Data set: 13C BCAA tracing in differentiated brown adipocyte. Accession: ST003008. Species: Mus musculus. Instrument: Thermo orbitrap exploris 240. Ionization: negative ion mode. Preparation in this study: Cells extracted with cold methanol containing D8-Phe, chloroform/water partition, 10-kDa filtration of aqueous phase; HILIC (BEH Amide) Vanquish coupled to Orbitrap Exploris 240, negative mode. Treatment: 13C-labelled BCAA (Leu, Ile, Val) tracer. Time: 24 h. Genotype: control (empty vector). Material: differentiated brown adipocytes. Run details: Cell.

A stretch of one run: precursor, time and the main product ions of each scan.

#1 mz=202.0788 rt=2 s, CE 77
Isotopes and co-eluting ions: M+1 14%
mz_values = [52.9317,103.0562,151.9538,190.9113]
intensity_values = [93,86,97,100]

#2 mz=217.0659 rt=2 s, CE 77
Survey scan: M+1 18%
mz_values = [71.0749,81.9754,94.1324,148.8182,217.0659]
intensity_values = [7,8,9,9,100]

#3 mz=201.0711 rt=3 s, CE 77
mz_values = [66.0397,93.8923,104.0027,154.9967]
intensity_values = [100,93,100,93]

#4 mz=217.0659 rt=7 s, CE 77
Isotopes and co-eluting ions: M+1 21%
mz_values = [52.9470,53.5777,68.4321,71.4128,79.2905,83.3174,88.3215,187.4665,217.0658]
intensity_values = [7,6,7,6,7,6,6,6,100]

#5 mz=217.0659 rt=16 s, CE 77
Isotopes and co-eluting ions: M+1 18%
mz_values = [74.0592,108.8775,121.0376,217.0660]
intensity_values = [7,6,7,100]

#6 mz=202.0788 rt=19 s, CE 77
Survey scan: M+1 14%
mz_values = [65.8601,66.4277,67.3313,90.2507,94.7622,100.0465,101.9650]
intensity_values = [83,98,97,93,83,100,87]

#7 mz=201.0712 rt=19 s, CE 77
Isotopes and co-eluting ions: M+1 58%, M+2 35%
mz_values = [84.9293,114.8896,116.1116,119.9788]
intensity_values = [100,84,90,89]

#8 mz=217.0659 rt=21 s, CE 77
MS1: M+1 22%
mz_values = [55.0989,55.1996,55.3733,59.1040,60.9533,64.4940,114.8329,217.0661]
intensity_values = [6,7,5,7,7,7,7,100]

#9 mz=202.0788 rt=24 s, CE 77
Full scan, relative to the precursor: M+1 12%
mz_values = [45.9050,97.0300,134.1201,140.9287,157.9908]
intensity_values = [100,78,72,71,89]

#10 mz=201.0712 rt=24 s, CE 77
mz_values = [70.9682,77.0651,93.0476,165.7994,178.1126]
intensity_values = [85,89,94,100,87]

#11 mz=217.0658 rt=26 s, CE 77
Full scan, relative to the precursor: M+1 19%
mz_values = [55.4513,57.1131,106.0997,186.5875,193.9186,217.0658]
intensity_values = [6,7,7,7,8,100]

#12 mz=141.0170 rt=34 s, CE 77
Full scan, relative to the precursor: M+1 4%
mz_values = [59.0139]
intensity_values = [100]

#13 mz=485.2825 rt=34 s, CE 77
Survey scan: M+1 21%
mz_values = [53.9209,61.9885,62.9642,78.9592,79.9575,80.9653,95.9524,96.9602,98.9560,122.9758,173.0974,311.1690,325.1834,469.2506,485.2812]
intensity_values = [4,1,7,2,17,1,5,25,1,1,1,2,1,1,100]

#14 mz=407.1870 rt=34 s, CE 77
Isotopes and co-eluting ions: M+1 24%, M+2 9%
mz_values = [79.9575,119.0504,183.0123,325.1847,326.1878]
intensity_values = [22,8,6,100,3]

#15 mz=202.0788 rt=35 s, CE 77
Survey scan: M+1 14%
mz_values = [59.0139,79.9574,80.9653,93.0346,95.0503,96.9600,121.0297,123.0453,172.9916]
intensity_values = [3,8,2,3,3,3,10,100,7]

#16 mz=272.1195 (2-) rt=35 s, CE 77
mz_values = [79.9574,95.9523,96.9601,152.9864,272.1195,391.2521,447.2793,449.2940]
intensity_values = [27,7,100,13,15,8,2,9]

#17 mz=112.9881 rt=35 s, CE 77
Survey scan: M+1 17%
mz_values = [40.0193,41.0033,68.9958,84.9932,112.9886]
intensity_values = [3,63,100,20,35]

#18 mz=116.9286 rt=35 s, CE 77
mz_values = [59.0139,99.9259,100.9260,116.9287]
intensity_values = [1,30,2,100]

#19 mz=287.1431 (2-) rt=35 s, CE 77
mz_values = [79.9574,95.9524,96.9602,287.1432,477.3258,478.3297]
intensity_values = [26,4,100,49,15,4]

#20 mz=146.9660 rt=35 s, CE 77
mz_values = [45.9935,61.9884]
intensity_values = [3,100]

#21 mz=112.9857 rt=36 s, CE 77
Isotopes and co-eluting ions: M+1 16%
mz_values = [41.0033,68.9958,84.9932,112.9884]
intensity_values = [100,74,28,54]

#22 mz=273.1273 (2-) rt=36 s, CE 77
mz_values = [79.9574,95.9523,96.9601,273.1273,449.2943,450.2972]
intensity_values = [23,3,100,52,16,4]

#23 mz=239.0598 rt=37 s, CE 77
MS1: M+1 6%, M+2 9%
mz_values = [59.9673,62.9642,74.9908,75.9623,78.9591,91.0221,93.0014,94.9362,169.0093,223.0284,224.0286]
intensity_values = [5,4,17,7,3,11,5,35,3,100,2]

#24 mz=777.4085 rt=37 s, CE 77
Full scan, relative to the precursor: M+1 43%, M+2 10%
mz_values = [204.1397,438.0141,450.2971,524.2761,525.2800,526.2829,527.2852]
intensity_values = [19,17,21,100,46,51,44]

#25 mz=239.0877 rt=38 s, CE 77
mz_values = [59.9673,74.9908,75.9622,91.0221,93.0013,223.0283,224.0284]
intensity_values = [5,20,10,11,6,100,4]

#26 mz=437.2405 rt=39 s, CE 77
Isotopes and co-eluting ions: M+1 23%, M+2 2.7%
mz_values = [61.9884]
intensity_values = [100]

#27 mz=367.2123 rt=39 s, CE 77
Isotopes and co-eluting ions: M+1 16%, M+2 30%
mz_values = [59.0139,61.9884,73.0175,79.9575,96.9603,108.9942,126.9959,128.9930,130.8896,170.9856,172.9826,217.2422,241.7747,285.0443,294.9408,323.2381,342.1912]
intensity_values = [100,48,4,17,12,4,14,12,4,59,39,4,4,55,4,12,4]

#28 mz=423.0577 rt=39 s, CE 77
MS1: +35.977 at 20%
mz_values = [61.9884,93.0347,266.9642,328.9798,345.0104,346.0117]
intensity_values = [3,2,8,2,100,3]

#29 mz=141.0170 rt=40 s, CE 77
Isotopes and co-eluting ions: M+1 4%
mz_values = [59.0139]
intensity_values = [100]

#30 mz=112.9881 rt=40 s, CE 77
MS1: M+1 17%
mz_values = [41.0033,68.9958,84.9931,112.9882]
intensity_values = [100,39,31,57]

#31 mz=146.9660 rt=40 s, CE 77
mz_values = [45.9935,61.9884]
intensity_values = [3,100]

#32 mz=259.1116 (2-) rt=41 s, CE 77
mz_values = [79.9574,95.9523,96.9601,216.0793,259.1119,421.2628,422.2669]
intensity_values = [24,4,100,4,44,16,4]

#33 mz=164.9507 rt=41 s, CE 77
mz_values = [59.9673,74.9908,75.9622,91.0221,93.0014,149.0097]
intensity_values = [6,30,7,5,7,100]

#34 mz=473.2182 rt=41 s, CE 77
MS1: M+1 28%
mz_values = [59.0139]
intensity_values = [100]

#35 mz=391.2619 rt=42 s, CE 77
mz_values = [59.0139,61.9884,79.9574,80.9652,96.9601,125.9913,146.9661,195.1392,211.0765,227.1080,228.1106,263.2509,272.9463,290.1877,291.1913,309.2800,347.2385,381.2243]
intensity_values = [27,46,100,16,4,3,14,4,5,92,6,3,4,12,35,9,3,4]

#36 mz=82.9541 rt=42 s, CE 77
mz_values = [50.9643,66.9592,82.9541]
intensity_values = [1,11,100]

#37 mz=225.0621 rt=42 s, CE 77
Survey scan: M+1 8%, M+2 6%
mz_values = [59.0139,59.9673,61.9884,74.9908,75.9623,76.9701,93.0013,94.9362,96.9602,116.9473,149.0098,150.9889,151.9241,152.9683,153.9397,165.0411,178.9293,208.9763,209.9766]
intensity_values = [51,7,7,23,11,9,7,6,2,2,3,3,4,20,4,4,3,100,2]

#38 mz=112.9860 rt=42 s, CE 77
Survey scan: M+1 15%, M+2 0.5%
mz_values = [41.0033,68.9958,84.9932,112.9883]
intensity_values = [100,43,30,55]

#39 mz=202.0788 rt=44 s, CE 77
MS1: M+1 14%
mz_values = [53.0726,59.0139,61.9885,79.9575,96.9602,115.0405,121.0296,131.0516,158.9778,159.0032,159.0331,160.9568,161.0127]
intensity_values = [2,100,4,6,3,5,11,2,7,3,4,8,3]

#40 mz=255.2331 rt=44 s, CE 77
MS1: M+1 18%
mz_values = [255.2330,255.2679]
intensity_values = [100,1]
